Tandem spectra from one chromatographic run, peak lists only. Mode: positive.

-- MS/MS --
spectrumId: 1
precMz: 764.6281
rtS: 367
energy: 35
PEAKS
86.096 -- 514
86.099 -- 107
185.165 -- 159
213.160 -- 93
217.155 -- 1000
309.976 -- 89
330.239 -- 118
503.459 -- 515
510.238 -- 117
531.453 -- 537
549.463 -- 127
648.533 -- 551
747.603 -- 282
750.867 -- 97

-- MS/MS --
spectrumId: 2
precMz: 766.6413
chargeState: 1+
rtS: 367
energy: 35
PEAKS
86.096 -- 452
145.034 -- 145
184.074 -- 323
185.165 -- 208
217.155 -- 1000
302.984 -- 190
477.442 -- 483
505.439 -- 357
550.200 -- 148
577.521 -- 225
622.516 -- 434
661.053 -- 167
721.586 -- 463
766.649 -- 170

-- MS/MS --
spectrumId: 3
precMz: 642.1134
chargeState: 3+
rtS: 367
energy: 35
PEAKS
163.394 -- 52
172.738 -- 48
173.458 -- 1000
177.112 -- 180
178.980 -- 45
183.083 -- 47
221.139 -- 70
241.217 -- 62
268.742 -- 53
341.927 -- 57
1504.518 -- 73
1924.719 -- 91

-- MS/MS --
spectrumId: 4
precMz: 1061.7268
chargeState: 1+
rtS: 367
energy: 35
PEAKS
120.081 -- 176
187.144 -- 58
207.113 -- 167
260.771 -- 57
300.134 -- 73
318.145 -- 112
364.166 -- 56
403.237 -- 98
431.230 -- 140
529.080 -- 52
560.286 -- 97
578.298 -- 382
596.309 -- 1000
709.424 -- 55

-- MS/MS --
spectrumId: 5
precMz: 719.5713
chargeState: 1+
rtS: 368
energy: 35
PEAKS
86.097 -- 95
89.060 -- 35
125.001 -- 71
184.075 -- 1000
719.578 -- 83

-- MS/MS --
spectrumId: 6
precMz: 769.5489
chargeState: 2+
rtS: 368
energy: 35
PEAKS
133.086 -- 1000
173.456 -- 462
173.466 -- 317
177.112 -- 502
199.125 -- 115
221.139 -- 240
283.175 -- 165
309.191 -- 120
341.342 -- 125
353.218 -- 143
385.368 -- 135
761.030 -- 180
761.532 -- 105
1256.904 -- 132

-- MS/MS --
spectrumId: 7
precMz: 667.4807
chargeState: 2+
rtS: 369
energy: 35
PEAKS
133.086 -- 746
173.455 -- 1000
173.466 -- 859
221.139 -- 275
298.172 -- 193
316.811 -- 213
318.427 -- 212
505.518 -- 180
583.089 -- 222
630.441 -- 214
706.239 -- 194
965.720 -- 214
1069.768 -- 244
1227.053 -- 239

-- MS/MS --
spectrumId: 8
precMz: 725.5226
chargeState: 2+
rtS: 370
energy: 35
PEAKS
133.086 -- 990
173.462 -- 1000
177.112 -- 477
199.125 -- 163
221.139 -- 255
229.653 -- 93
251.664 -- 95
341.344 -- 153
353.218 -- 108
385.369 -- 117
717.512 -- 129
725.521 -- 158
872.538 -- 98
960.592 -- 101

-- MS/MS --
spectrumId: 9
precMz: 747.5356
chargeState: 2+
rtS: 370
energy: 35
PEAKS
133.086 -- 395
158.037 -- 55
172.014 -- 52
173.461 -- 1000
177.112 -- 115
181.391 -- 54
205.936 -- 55
216.430 -- 53
221.139 -- 94
228.101 -- 56
245.272 -- 58
272.926 -- 56
393.284 -- 67
740.021 -- 99

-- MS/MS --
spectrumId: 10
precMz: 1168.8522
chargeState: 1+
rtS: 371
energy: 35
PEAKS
133.086 -- 1000
142.157 -- 360
147.992 -- 447
204.075 -- 460
232.240 -- 439
270.073 -- 510
344.255 -- 553
371.321 -- 478
720.357 -- 549
1033.518 -- 552
1075.442 -- 469

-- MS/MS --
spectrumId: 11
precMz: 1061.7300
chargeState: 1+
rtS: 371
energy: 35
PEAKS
120.081 -- 160
172.077 -- 75
207.113 -- 103
300.134 -- 71
318.146 -- 186
336.155 -- 68
362.971 -- 62
403.235 -- 88
412.455 -- 68
431.229 -- 131
564.283 -- 103
578.299 -- 254
582.293 -- 241
596.309 -- 1000

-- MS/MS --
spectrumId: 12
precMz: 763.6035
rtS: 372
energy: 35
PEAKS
89.060 -- 996
126.958 -- 658
133.086 -- 777
147.959 -- 589
161.924 -- 698
178.123 -- 766
217.985 -- 712
379.108 -- 887
394.812 -- 843
401.360 -- 963
506.797 -- 940
506.844 -- 891
545.292 -- 864
689.310 -- 1000

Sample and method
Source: Homo sapiens
Instrument: Obitrap ID-X Tribrid
Run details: method: reversed-phase C18, positive ESI, lipidomics; clinical group: deceased body donor; time: 219 days post-mortem; decomposition stage: Skeletonised; material: tibial bone
Study: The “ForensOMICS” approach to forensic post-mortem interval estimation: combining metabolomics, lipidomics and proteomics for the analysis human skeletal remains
